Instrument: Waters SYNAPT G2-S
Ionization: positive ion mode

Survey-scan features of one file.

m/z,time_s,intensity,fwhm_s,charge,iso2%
262.980,305,1.7e3,23,1,-
420.967,305,9.1e2,12,1,-
160.900,305,5.1e2,19,-,-
124.024,306,8.1e2,40,-,-
159.007,306,7.6e2,48,-,-
338.965,307,1.4e3,27,1,-
326.378,315,5.1e2,8,1,-
344.982,320,1.7e3,5,-,-
360.956,320,1.1e3,10,-,-
186.994,320,7.1e2,3,-,-
128.953,320,6.2e2,5,-,-
420.969,320,5.8e2,8,-,-
262.980,321,1.7e3,9,-,-
104.992,321,1.2e3,7,-,-
388.392,322,6.5e2,12,-,-
833.223,326,6.0e2,13,-,-
326.375,330,5.9e2,14,-,-
284.330,341,1.9e3,227,-,-
762.214,342,7.7e2,27,-,-
388.391,344,7.6e2,92,-,-
836.229,347,5.1e2,7,-,-
687.197,354,1.1e3,95,-,-
611.181,370,6.8e2,47,-,-
836.231,370,5.5e2,24,-,-
550.626,400,7.7e2,37,-,-
124.087,400,5.3e2,18,-,-
688.198,402,5.1e2,12,-,-
612.179,409,5.6e2,50,1,-
550.626,412,7.4e2,39,-,-
836.232,414,6.0e2,19,-,-
487.504,422,7.7e2,13,-,-
686.208,429,5.5e2,12,-,-
355.068,433,5.5e2,23,-,-
611.186,437,8.1e2,9,-,-
688.197,437,5.1e2,21,-,-
761.216,451,1.5e3,128,-,-
355.068,455,5.3e2,25,-,-
241.271,466,6.4e2,20,-,-
610.180,473,1.2e3,91,1,43
423.196,474,5.4e2,33,-,-
